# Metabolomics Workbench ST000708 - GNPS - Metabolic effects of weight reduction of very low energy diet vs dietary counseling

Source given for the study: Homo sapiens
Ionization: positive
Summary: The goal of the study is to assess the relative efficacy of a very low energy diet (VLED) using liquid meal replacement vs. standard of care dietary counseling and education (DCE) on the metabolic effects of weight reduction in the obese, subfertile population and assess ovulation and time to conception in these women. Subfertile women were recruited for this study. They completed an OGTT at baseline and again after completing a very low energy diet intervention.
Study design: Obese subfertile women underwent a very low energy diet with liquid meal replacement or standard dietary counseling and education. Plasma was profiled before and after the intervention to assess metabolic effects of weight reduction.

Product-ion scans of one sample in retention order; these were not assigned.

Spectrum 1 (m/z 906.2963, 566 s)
data = {147.0641: 4, 207.0326: 7, 221.0824: 18, 266.9956: 8, 281.0484: 23, 295.1094: 5, 341.0149: 27, 355.0703: 71, 369.1175: 4, 400.9937: 5, 415.0366: 7, 429.0877: 100, 503.0980: 6, 503.1142: 4, 651.1291: 4, 889.2374: 7}

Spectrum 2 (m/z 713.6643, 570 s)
data = {411.3420: 6, 412.3522: 7, 439.3737: 73, 440.3807: 100, 467.4086: 32, 468.4118: 58, 495.4380: 33, 496.4430: 99, 523.4708: 21, 524.4725: 66, 551.4972: 6, 552.5042: 41}

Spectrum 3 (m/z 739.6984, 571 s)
data = {439.3745: 26, 440.3792: 36, 465.3908: 20, 466.3947: 34, 467.4054: 12, 468.4105: 25, 493.4207: 15, 494.4253: 36, 495.4388: 7, 496.4422: 14, 521.4529: 44, 522.4575: 100, 549.4860: 9, 550.4908: 36, 578.5209: 8}

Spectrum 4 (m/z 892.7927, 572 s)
data = {339.2856: 1, 573.4776: 2, 575.5024: 23, 576.5090: 2, 577.5142: 29, 578.5214: 3, 579.5200: 6, 591.4979: 4, 592.4985: 6, 593.5021: 10, 595.5221: 1, 601.5147: 20, 603.5329: 24, 605.5323: 3, 617.5103: 2, 618.5181: 8, 619.5192: 17, 620.5341: 1, 827.6675: 2, 839.7515: 2, 857.7516: 35, 874.7936: 1, 875.7545: 17, 889.8915: 1, 892.7870: 100}

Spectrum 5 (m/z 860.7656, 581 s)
data = {88.1127: 12, 313.2675: 1, 547.4670: 1, 549.4863: 16, 561.4413: 1, 573.4805: 2, 575.4952: 8, 577.5163: 2, 587.4680: 1, 601.5197: 6, 603.5309: 3, 843.7038: 4, 860.7576: 100}

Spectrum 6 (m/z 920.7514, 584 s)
data = {221.0851: 2, 262.2262: 2, 295.0991: 1, 339.2888: 1, 369.1223: 1, 439.3745: 1, 467.3770: 5, 477.3960: 1, 479.4160: 1, 491.3754: 3, 493.3891: 1, 501.3863: 2, 575.5017: 9, 577.5075: 3, 601.5145: 19, 603.5303: 18, 605.5469: 11, 620.5295: 3, 621.5250: 2, 623.4912: 1, 625.5198: 1, 629.5469: 1, 651.5370: 1, 735.6362: 2, 745.5951: 2, 757.6255: 2, 763.6299: 1, 764.6304: 4, 774.6762: 1, 775.6514: 3, 808.6386: 1, 860.6074: 3, 885.7824: 22, 903.7903: 6, 903.8408: 1, 920.7497: 100}

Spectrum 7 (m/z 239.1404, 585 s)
data = {59.0543: 7, 80.9494: 9, 84.0818: 10, 85.0393: 2, 91.0557: 3, 102.1254: 2, 105.0329: 20, 127.0472: 14, 127.0851: 4, 163.0763: 20, 163.0849: 6, 166.1315: 5, 180.9830: 19, 197.1002: 34, 197.1281: 4, 239.1378: 100}

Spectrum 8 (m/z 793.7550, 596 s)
data = {263.2357: 3, 491.4083: 4, 492.4114: 7, 493.4228: 21, 494.4245: 32, 495.4384: 42, 496.4430: 70, 519.4385: 52, 520.4424: 100, 521.4561: 13, 522.4576: 26, 523.4694: 5, 524.4744: 9, 547.4688: 15, 548.4736: 37, 549.4859: 9, 550.4889: 20, 575.4993: 33, 576.5045: 86, 577.5163: 16, 578.5193: 46, 604.5361: 13, 776.6818: 6, 791.1734: 3}

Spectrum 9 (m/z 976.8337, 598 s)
data = {88.1095: 1, 100.1102: 6, 325.2141: 2, 326.1948: 1, 347.2235: 2, 551.5141: 1, 577.5066: 1, 609.4315: 2, 610.4485: 5, 635.4504: 2, 636.4360: 1, 636.4627: 1, 661.4650: 2, 662.4755: 4, 664.5123: 1, 824.6694: 1, 850.6964: 2, 976.8224: 100}

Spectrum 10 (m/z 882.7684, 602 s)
data = {135.1155: 3, 149.1323: 5, 163.1475: 4, 177.1624: 4, 197.0802: 69, 198.0831: 28, 199.0854: 7, 203.1787: 3, 237.1111: 7, 238.1143: 3, 263.1281: 3, 561.4868: 6, 585.4842: 4, 587.5012: 4, 597.4834: 3, 783.6185: 4, 833.6677: 5, 847.6888: 11, 865.6954: 100}

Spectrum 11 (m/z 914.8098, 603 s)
data = {88.1131: 10, 602.5264: 1, 603.5329: 26, 615.4952: 1, 897.7443: 5, 914.8055: 100}

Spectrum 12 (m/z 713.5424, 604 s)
data = {102.1403: 2, 151.0740: 1, 197.0776: 25, 713.5490: 100}

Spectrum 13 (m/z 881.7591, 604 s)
data = {109.1010: 4, 135.1149: 7, 161.1318: 5, 167.0721: 4, 175.1500: 5, 177.1649: 6, 189.1622: 4, 197.0800: 96, 198.0824: 17, 231.2080: 6, 237.1081: 9, 263.1310: 6, 399.2453: 5, 578.4299: 6, 598.4814: 5, 599.4858: 10, 600.5060: 10, 601.5186: 11, 668.6268: 6, 782.6190: 5, 799.6758: 81, 846.6588: 9, 846.6897: 8, 863.7399: 10, 864.6865: 100}

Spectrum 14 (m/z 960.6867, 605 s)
data = {799.6912: 2, 846.6348: 2, 872.9221: 2, 875.7041: 50, 878.7072: 5, 902.6940: 7, 902.7304: 33, 925.7488: 2, 925.7866: 3, 943.7975: 4, 960.6863: 100}

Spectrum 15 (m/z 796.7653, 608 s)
data = {494.4272: 5, 495.4372: 27, 496.4413: 55, 497.4442: 48, 521.4539: 28, 522.4578: 78, 523.4614: 100, 524.4730: 32, 525.4783: 33, 549.4838: 10, 550.4879: 41, 551.4934: 55, 552.5045: 10, 553.5094: 14, 577.5160: 9, 578.5190: 45, 579.5228: 65, 607.5547: 5, 779.7053: 5}

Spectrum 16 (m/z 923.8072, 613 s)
data = {203.1795: 4, 269.2249: 4, 287.2364: 7, 288.2394: 3, 313.2545: 11, 314.2586: 5, 337.2736: 7, 338.2782: 4, 339.2892: 6, 340.2936: 3, 574.4910: 4, 575.5010: 30, 576.5062: 48, 600.5070: 4, 601.5186: 53, 602.5214: 97, 604.5364: 3, 623.5018: 17, 624.5050: 36, 625.5166: 33, 626.5215: 70, 628.5368: 5, 649.5165: 22, 650.5211: 55, 652.5369: 6, 888.7495: 6, 906.7595: 100, 920.8428: 7}

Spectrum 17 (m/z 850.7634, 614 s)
data = {295.0584: 1, 314.2640: 1, 526.5001: 1, 547.4686: 1, 548.4662: 2, 549.4830: 4, 550.4849: 7, 551.4837: 8, 552.4938: 9, 553.4987: 6, 554.5186: 1, 555.5040: 1, 555.5396: 1, 573.4791: 1, 574.4801: 1, 574.4998: 2, 575.4904: 8, 576.4976: 10, 577.4990: 12, 578.5060: 6, 579.5071: 4, 579.5483: 2, 580.5270: 2, 603.5137: 2, 604.5184: 3, 605.5312: 3, 606.5446: 1, 799.6155: 2, 815.6603: 4, 833.7183: 1, 833.7425: 3, 848.0357: 1, 850.7614: 100}

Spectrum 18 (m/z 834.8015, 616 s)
data = {263.2339: 3, 535.4705: 75, 537.4861: 80, 547.4713: 17, 549.4865: 40, 561.4866: 100, 563.5013: 57, 575.5010: 97, 577.5170: 10, 589.5178: 27, 591.5304: 5, 603.5291: 8, 817.7235: 8, 832.0853: 4}

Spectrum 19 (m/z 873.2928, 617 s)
data = {261.2203: 5, 263.2355: 5, 313.2728: 4, 573.4856: 43, 574.4891: 39, 575.5009: 100, 576.5043: 82, 577.5166: 35, 578.5190: 30, 599.5009: 81, 600.5041: 77, 601.5167: 16, 602.5200: 16, 838.7322: 9, 855.7410: 19, 856.7433: 57, 870.9781: 4}

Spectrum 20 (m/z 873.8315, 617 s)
data = {261.2204: 7, 262.2234: 4, 263.2365: 6, 313.2735: 5, 550.4883: 4, 573.4860: 40, 574.4888: 65, 575.5001: 71, 576.5033: 100, 577.5159: 34, 578.5200: 57, 599.5006: 63, 600.5039: 100, 601.5177: 14, 602.5189: 31, 604.5344: 5, 838.7341: 16, 856.7432: 92, 870.9844: 7}

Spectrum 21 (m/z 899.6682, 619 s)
data = {261.2206: 4, 263.2358: 4, 339.2885: 4, 549.4868: 3, 550.4883: 5, 575.5002: 10, 576.5049: 16, 578.5198: 5, 597.4852: 7, 598.4885: 14, 599.5006: 62, 600.5037: 96, 601.5159: 65, 602.5189: 100, 603.5322: 24, 604.5347: 45, 625.5159: 9, 626.5205: 21, 628.5352: 6, 864.7480: 14, 882.7585: 100, 896.9169: 6}

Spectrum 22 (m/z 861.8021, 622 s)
data = {339.2896: 6, 537.4827: 4, 538.4854: 5, 547.4691: 4, 548.4750: 8, 559.4726: 4, 560.4722: 6, 561.4868: 37, 562.4861: 89, 563.4976: 61, 564.5030: 100, 565.5157: 12, 566.5217: 19, 573.4839: 11, 574.4872: 26, 575.5036: 28, 576.5037: 62, 577.5154: 6, 578.5231: 13, 587.5004: 33, 588.5024: 82, 589.5242: 10, 590.5209: 18, 601.5166: 24, 602.5174: 64, 603.5389: 12, 604.5341: 33, 616.5415: 4, 826.7399: 10, 844.7438: 34, 859.0273: 8}

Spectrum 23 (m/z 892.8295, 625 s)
data = {59.0632: 1, 88.1127: 20, 100.1114: 1, 323.1059: 3, 550.4749: 1, 551.5093: 1, 552.4927: 1, 575.3508: 1, 575.3858: 1, 576.5177: 1, 577.5484: 1, 579.5240: 1, 618.5125: 1, 621.4784: 2, 623.5007: 1, 827.6362: 1, 827.6945: 3, 857.6904: 2, 875.7828: 2, 892.8217: 100}

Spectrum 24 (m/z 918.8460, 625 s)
data = {88.1129: 18, 612.8833: 9, 613.8882: 100, 614.8922: 83, 615.8954: 5, 918.8425: 79}

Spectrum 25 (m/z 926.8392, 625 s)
data = {203.1771: 6, 270.2280: 5, 287.2360: 8, 288.2402: 7, 313.2566: 5, 314.2559: 5, 339.2871: 9, 340.2940: 8, 341.2962: 5, 576.5067: 7, 577.5141: 16, 578.5187: 30, 579.5220: 29, 603.5285: 31, 604.5344: 92, 605.5372: 95, 624.5066: 11, 625.5124: 26, 626.5179: 59, 627.5231: 72, 628.5367: 14, 629.5352: 16, 651.5317: 6, 652.5366: 29, 653.5379: 36, 891.7731: 6, 909.7769: 100}

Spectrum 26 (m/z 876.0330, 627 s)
data = {263.2352: 8, 265.2508: 5, 313.2727: 4, 339.2878: 3, 573.4836: 3, 574.4878: 7, 575.4983: 68, 576.5019: 97, 577.5133: 63, 578.5167: 89, 601.5135: 68, 602.5173: 100, 603.5322: 13, 604.5305: 27, 840.7463: 9, 858.7561: 46, 872.9910: 7}

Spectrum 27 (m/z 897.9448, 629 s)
data = {577.5217: 53, 600.5057: 100, 602.5339: 55}

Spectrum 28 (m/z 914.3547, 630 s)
data = {608.8566: 8, 609.8636: 88, 610.8709: 100, 611.8766: 79, 612.8840: 41, 613.8882: 16, 905.7608: 7, 911.4076: 3}

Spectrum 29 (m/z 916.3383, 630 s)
data = {610.8647: 5, 611.8763: 45, 612.8830: 43, 613.8870: 18, 614.8913: 2, 916.3355: 100}

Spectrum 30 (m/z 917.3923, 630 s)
data = {611.8758: 10, 612.8821: 100, 613.8890: 60, 614.8906: 6}

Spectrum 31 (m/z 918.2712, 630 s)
data = {612.8820: 11, 613.8892: 100, 614.8931: 12}

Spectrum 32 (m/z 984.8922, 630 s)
data = {60.0831: 1, 100.1128: 2, 102.1285: 22, 984.8850: 100}

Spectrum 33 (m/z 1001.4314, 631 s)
data = {100.1119: 1, 102.0948: 2, 102.1293: 16, 103.1324: 1, 117.0674: 1, 117.1590: 1, 131.0823: 1, 601.5348: 4, 604.5363: 10, 651.5308: 2, 654.5587: 5, 655.5485: 2, 655.5794: 3, 656.5560: 11, 699.5223: 4, 701.5770: 3, 701.6158: 4, 702.5803: 1, 702.6105: 12, 727.5980: 3, 727.6187: 8, 728.6256: 11, 730.6355: 3, 841.6882: 2, 867.7370: 2, 867.7640: 1, 919.3044: 2, 919.7424: 3, 932.7392: 2, 941.6943: 1, 948.7130: 1, 966.6954: 2, 984.8104: 13, 984.8808: 2, 984.9108: 1, 1001.4346: 100}

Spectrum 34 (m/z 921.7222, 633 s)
data = {88.1127: 100, 89.1161: 9, 551.5068: 5, 563.4910: 4, 575.5054: 4, 577.5198: 4, 589.5107: 4, 855.7338: 11, 904.7830: 6, 918.8108: 4, 918.9207: 5}

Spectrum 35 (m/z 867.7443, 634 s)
data = {239.2289: 2, 313.2814: 1, 523.4581: 2, 549.4849: 8, 551.4995: 24, 552.8746: 1, 565.5039: 1, 575.6569: 1, 575.6957: 4, 575.7274: 1, 577.5140: 21, 578.5278: 3, 579.4644: 1, 579.5013: 1, 579.5275: 6, 585.5217: 2, 605.5449: 8, 850.7759: 2, 850.8077: 2, 867.7519: 100}

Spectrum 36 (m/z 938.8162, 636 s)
data = {80.0495: 2, 102.1287: 2, 295.2400: 1, 313.2507: 2, 341.2979: 1, 591.5270: 11, 593.5535: 6, 617.5374: 3, 625.5158: 1, 637.5137: 2, 639.5294: 3, 651.5254: 1, 651.5363: 2, 665.5474: 2, 855.7284: 2, 856.7446: 36, 921.7830: 4, 938.8068: 100}

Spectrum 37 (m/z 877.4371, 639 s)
data = {265.2505: 3, 575.5010: 31, 576.5045: 46, 577.5157: 87, 578.5187: 100, 579.5312: 28, 580.5349: 40, 603.5312: 65, 604.5355: 88, 605.5480: 4, 606.5502: 7, 860.7737: 11, 874.9982: 4}

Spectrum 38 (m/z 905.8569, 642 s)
data = {575.4998: 4, 576.5018: 7, 601.5165: 7, 602.5187: 29, 603.5248: 64, 604.5311: 85, 605.5396: 100, 606.5441: 94, 607.5541: 45, 608.5582: 37, 631.5582: 7, 632.5625: 9, 870.7843: 3, 888.7939: 22, 902.9360: 3}

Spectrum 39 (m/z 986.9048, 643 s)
data = {88.1128: 4, 100.1120: 2, 101.1183: 1, 102.1283: 12, 591.5288: 1, 603.5308: 1, 639.5632: 1, 729.5671: 1, 926.6953: 1, 983.7285: 1, 986.8993: 100}

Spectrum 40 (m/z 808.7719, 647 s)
data = {509.4886: 21, 521.4548: 4, 523.4688: 5, 535.5031: 100, 537.5188: 50, 549.4853: 20, 563.5342: 53, 565.5589: 9, 591.5712: 5, 748.5577: 4, 791.7426: 21, 808.7704: 67}
